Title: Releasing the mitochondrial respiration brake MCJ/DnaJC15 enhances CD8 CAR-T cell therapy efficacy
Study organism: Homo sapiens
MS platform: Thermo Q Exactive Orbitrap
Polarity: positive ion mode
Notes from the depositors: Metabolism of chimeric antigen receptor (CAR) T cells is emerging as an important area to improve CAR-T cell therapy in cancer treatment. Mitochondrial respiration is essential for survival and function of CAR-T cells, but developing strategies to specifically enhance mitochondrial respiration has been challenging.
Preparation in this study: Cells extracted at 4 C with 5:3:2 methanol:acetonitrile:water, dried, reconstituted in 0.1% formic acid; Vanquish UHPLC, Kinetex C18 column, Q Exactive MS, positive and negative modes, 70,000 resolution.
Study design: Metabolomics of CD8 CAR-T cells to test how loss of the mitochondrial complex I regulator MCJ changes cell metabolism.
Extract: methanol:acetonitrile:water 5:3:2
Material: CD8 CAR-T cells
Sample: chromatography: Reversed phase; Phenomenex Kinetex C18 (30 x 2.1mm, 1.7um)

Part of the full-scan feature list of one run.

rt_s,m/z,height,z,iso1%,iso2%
32,91.054,6.2e5,-,-,-
32,868.368,5.5e5,2,95,-
32,516.301,5.5e5,-,-,-
32,373.062,5.1e5,-,-,-
32,83.775,3.3e5,-,-,-
32,466.028,3.1e5,-,-,-
32,430.051,2.9e5,-,-,-
32,425.001,2.8e5,-,-,-
32,487.002,2.6e5,-,-,-
32,457.012,2.4e5,-,-,-
32,520.333,2.7e6,-,-,-
32,564.359,2.6e6,1,27,-
32,648.380,9.9e5,-,-,-
32,416.228,5.5e5,-,-,-
32,354.145,3.7e5,-,-,-
32,251.103,3.6e5,-,-,-
32,279.098,3.3e5,-,-,-
32,301.079,3.1e5,-,-,-
32,634.744,2.7e5,2,88,-
32,180.102,2.4e5,-,-,-
32,608.385,1.9e6,-,-,-
32,584.356,1.3e6,2,64,-
32,652.411,1.2e6,-,-,-
32,562.343,1.0e6,2,60,-
32,540.330,7.4e5,2,62,-
32,692.406,6.8e5,-,-,-
32,399.247,6.2e5,-,-,-
32,696.438,6.0e5,-,-,-
32,377.233,4.3e5,-,-,-
32,736.433,4.3e5,-,-,-
33,672.409,1.5e6,2,63,-
33,650.396,1.5e6,-,-,-
33,194.081,9.3e5,-,-,-
33,421.260,6.2e5,-,-,-
33,401.262,5.5e5,-,-,-
33,370.736,4.6e5,-,-,-
33,483.969,3.4e5,-,-,-
33,113.964,1.4e6,-,-,-
33,694.422,1.2e6,2,67,-
33,141.959,9.4e5,1,4,-
33,716.435,8.9e5,2,63,-
33,738.448,6.1e5,-,-,-
33,291.116,5.7e5,-,-,-
33,557.012,5.0e5,-,-,-
33,355.064,4.1e6,1,20,-
34,247.108,1.1e8,1,14,1
34,309.127,7.1e7,1,16,4
34,353.117,7.0e7,1,18,4
34,159.092,6.0e7,1,11,-
34,188.071,5.7e7,1,12,-
34,201.102,4.7e7,1,13,-
34,269.089,3.8e7,1,15,1
34,229.097,1.7e7,1,13,-
34,205.097,1.4e7,1,11,-
34,170.060,1.2e7,1,11,-
34,146.060,8.0e6,1,12,-
34,331.109,7.8e6,1,15,-
34,130.065,7.8e6,1,10,-
34,375.098,6.5e6,1,17,4
34,144.081,6.3e6,1,9,-
34,132.081,5.5e6,1,7,-
34,118.065,4.9e6,1,9,-
34,187.087,3.5e6,-,-,-
34,292.165,3.3e6,-,-,-
34,169.076,2.3e6,-,-,-
34,142.065,2.3e6,-,-,-
34,117.057,2.2e6,-,-,-
34,158.084,2.1e6,-,-,-
34,493.208,1.9e6,-,-,-
34,547.127,1.8e6,-,-,-
34,183.092,1.8e6,-,-,-
34,160.076,1.7e6,-,-,-
34,291.072,1.7e6,1,14,-
34,184.076,1.6e6,-,-,-
34,515.191,1.6e6,1,22,-
34,342.054,1.6e6,1,13,-
34,230.081,1.3e6,-,-,-
34,251.185,1.2e6,-,-,-
34,273.167,1.1e6,-,-,-
34,115.054,1.1e6,-,-,-
34,298.064,1.0e6,1,19,-
34,143.073,9.8e5,-,-,-
34,653.136,9.1e5,-,-,-
34,285.064,9.0e5,-,-,-
34,263.121,7.3e5,-,-,-
34,91.054,7.2e5,-,-,-
34,211.087,7.1e5,-,-,-
34,569.109,6.1e5,-,-,-
34,174.058,5.8e5,-,-,-
34,537.172,5.7e5,-,-,-
34,156.081,5.1e5,-,-,-
34,369.015,5.0e5,-,-,-
34,347.083,3.8e5,-,-,-
34,217.064,3.8e5,-,-,-
34,299.149,3.7e5,-,-,-
34,241.204,3.4e5,-,-,-
34,253.131,3.4e5,-,-,-
34,174.091,3.3e5,-,-,-
34,257.037,3.1e5,-,-,-
34,347.033,3.0e5,-,-,-
34,213.142,2.9e5,-,-,-
34,399.004,2.8e5,-,-,-
34,157.076,2.8e5,-,-,-
34,363.046,2.8e5,-,-,-
34,404.073,2.8e5,-,-,-
34,326.081,2.7e5,-,-,-
34,397.080,2.4e5,-,-,-
34,385.219,2.4e5,-,-,-
34,160.043,4.4e6,1,6,5
34,114.037,3.9e5,-,-,-
34,113.060,2.9e5,-,-,-
34,176.071,2.5e6,1,9,-
34,342.264,1.8e6,-,-,-
35,217.107,2.7e6,-,-,-
35,239.089,6.9e5,-,-,-
35,173.081,5.3e5,-,-,-
35,307.111,2.9e5,-,-,-
36,233.079,2.4e6,-,-,-
36,149.060,2.1e6,-,-,-
36,167.013,1.3e6,1,6,-
36,246.243,6.7e5,-,-,-
36,98.984,5.7e5,-,-,-
36,212.165,3.5e5,-,-,-
36,211.097,3.0e5,-,-,-
36,140.011,2.8e5,-,-,-
36,171.149,4.5e5,1,9,-
36,528.180,4.3e5,1,27,-
36,151.112,3.1e5,-,-,-
36,279.180,2.4e5,-,-,-
37,367.132,9.0e5,-,-,-
37,441.209,3.5e5,-,-,-
37,226.180,2.9e6,-,-,-
37,244.191,1.5e6,-,-,-
37,266.173,1.1e6,-,-,-
37,293.196,5.5e5,-,-,-
37,198.185,3.8e5,-,-,-
37,197.001,7.5e5,-,-,-
37,180.990,3.6e5,-,-,-
37,140.986,3.0e5,-,-,-
37,185.984,2.9e5,-,-,-
37,427.267,2.7e5,-,-,-
38,154.990,6.4e6,1,3,-
38,182.985,6.4e6,1,4,-
38,172.957,1.3e6,1,3,-
38,196.017,1.1e6,1,5,-
38,213.983,9.3e5,1,5,29
38,169.977,9.1e5,1,4,-
38,128.951,6.7e5,-,-,-
38,224.012,6.5e5,1,8,11
38,261.088,5.9e5,-,-,-
38,209.117,4.6e5,-,-,-
38,111.984,4.1e5,-,-,-
38,139.018,3.9e5,-,-,-
38,141.983,3.8e5,-,-,-
38,152.995,3.8e5,-,-,-
38,214.180,3.7e5,-,-,-
38,138.995,3.4e5,-,-,-
38,283.070,2.5e5,-,-,-
38,274.274,2.7e6,1,16,-
38,343.296,7.8e5,-,-,-
38,301.285,7.1e5,-,-,-
38,240.232,6.2e5,-,-,-
38,290.269,4.0e5,-,-,-
38,137.988,3.7e5,-,-,-
38,322.186,8.2e5,-,-,-
38,299.110,8.1e5,-,-,-
38,295.227,5.1e5,1,20,-
38,277.128,4.7e5,-,-,-
38,98.512,3.6e5,-,-,-
39,261.110,4.1e6,1,13,-
39,163.075,2.1e6,-,-,-
39,110.020,1.4e6,-,-,-
39,443.233,1.1e6,1,29,-
39,139.988,7.2e5,-,-,-
39,239.128,5.9e5,-,-,-
39,284.186,3.8e5,-,-,-
39,182.154,3.5e5,-,-,-
39,213.147,3.0e5,-,-,-
39,184.986,2.7e5,-,-,-
39,228.196,6.8e6,1,14,-
39,230.248,2.0e6,1,15,-
39,250.178,1.9e6,1,12,-
39,273.254,8.2e5,-,-,-
39,211.169,5.8e5,-,-,-
39,193.159,5.3e5,-,-,-
39,175.148,4.6e5,-,-,-
39,229.180,3.6e5,-,-,-
39,272.258,2.8e5,-,-,-
39,414.300,2.6e5,1,29,-
39,214.253,2.4e5,-,-,-
40,279.093,7.7e5,-,-,-
40,194.154,5.9e5,1,11,-
40,192.138,5.9e5,-,-,-
40,302.305,3.6e5,-,-,-
40,158.154,2.9e6,-,-,-
40,281.095,2.0e6,1,12,19
40,353.230,5.9e5,1,17,-
40,225.149,4.6e5,-,-,-
41,113.060,2.8e6,-,-,-
41,172.170,7.8e5,-,-,-
41,171.138,2.9e5,-,-,-
41,304.175,2.5e6,-,-,-
41,327.008,1.7e6,-,-,-
41,332.207,1.7e6,-,-,-
41,329.005,1.7e6,-,-,-
41,287.149,8.6e5,-,-,-
41,98.984,6.4e5,-,-,-
41,140.011,4.8e5,-,-,-
41,372.066,3.6e5,-,-,-
41,403.233,2.9e5,1,26,-
41,240.196,2.9e5,-,-,-
41,376.259,1.4e8,1,24,3
41,421.317,6.8e7,1,26,3
41,393.286,6.4e7,1,23,3
41,449.348,6.6e6,1,24,-
41,398.241,4.8e6,1,25,-
41,149.023,3.9e6,1,9,-
41,768.538,3.9e6,-,-,-
41,177.055,1.4e6,-,-,-
41,790.559,9.7e5,1,46,12
41,773.494,8.2e5,-,-,-
41,190.050,5.2e5,-,-,-
41,435.332,3.9e5,-,-,-
41,291.193,3.8e5,-,-,-
41,629.550,2.9e5,1,42,-
41,181.015,2.9e5,-,-,-
41,223.096,2.4e5,-,-,-
42,460.269,5.3e7,1,29,5
42,415.211,5.3e7,1,27,4
42,432.238,1.0e7,1,28,-
42,437.193,7.4e6,1,25,-
42,119.085,4.7e6,-,-,-
42,453.167,3.9e6,1,27,-
42,414.215,3.0e6,-,-,-
42,281.138,1.7e6,1,14,-
42,135.080,1.1e6,-,-,-
42,488.301,9.2e5,1,35,-
42,304.300,8.5e5,1,24,-
42,446.275,7.8e5,-,-,-
42,397.201,6.4e5,-,-,-
42,295.118,5.9e5,-,-,-
42,486.265,4.8e5,1,25,-
42,418.243,4.1e5,-,-,-
42,83.060,1.2e6,1,7,-
42,358.084,8.6e5,-,-,-
42,104.107,5.1e5,-,-,-
42,107.060,5.0e5,-,-,-
42,813.684,4.7e5,1,49,15
42,494.324,4.5e5,1,34,-
43,395.363,8.4e5,1,25,-
43,544.340,4.3e5,1,33,-
43,246.149,3.6e5,-,-,-
43,520.340,3.6e5,1,29,-
45,496.340,3.5e5,1,25,-
45,267.172,2.3e6,-,-,-
45,98.984,6.5e5,-,-,-
45,140.011,4.7e5,-,-,-
45,312.230,2.8e5,-,-,-
46,146.980,1.6e6,-,-,-
46,399.251,1.1e6,-,-,-
47,149.023,2.6e6,1,9,-
47,279.159,1.2e6,1,17,-
47,301.141,8.9e5,1,17,-
47,317.115,4.2e5,1,16,-
47,205.086,2.7e5,-,-,-
47,190.050,2.6e5,-,-,-
49,140.082,8.5e5,1,7,-
49,179.093,3.4e5,1,8,-
51,104.107,8.7e5,-,-,-
53,103.955,4.1e5,-,-,-
54,105.953,4.0e5,-,-,-
55,104.107,3.8e6,-,-,-
55,107.060,1.5e6,-,-,-
56,144.982,8.1e7,1,4,53
56,239.106,4.0e6,1,8,4
56,103.955,2.7e6,1,2,50
56,127.123,2.5e6,-,-,-
56,414.215,1.6e6,1,21,8
56,131.060,1.3e6,1,8,-
56,376.259,8.8e5,1,19,-
56,277.062,8.2e5,1,8,11
56,159.092,7.5e5,1,10,-
56,83.060,7.0e5,1,10,-
56,213.139,5.6e5,1,16,-
56,145.979,5.5e5,-,-,-
56,398.241,5.5e5,1,27,-
56,105.042,5.0e5,-,-,-
56,393.286,4.7e5,1,17,-
56,299.044,4.6e5,1,7,9
56,242.925,3.8e5,-,-,-
56,330.158,3.7e5,1,16,6
56,167.154,3.7e5,1,10,-
56,147.977,3.5e5,-,-,-
56,258.899,3.4e5,-,-,-
56,217.105,3.3e5,1,10,-
56,101.071,3.3e5,-,-,-
56,95.060,3.2e5,-,-,-
56,122.924,3.1e5,-,-,-
56,421.317,3.0e5,1,19,-
56,146.974,2.9e5,-,-,-
56,788.616,2.8e5,1,52,18
59,103.955,9.7e5,-,-,-
60,226.951,3.3e5,-,-,-
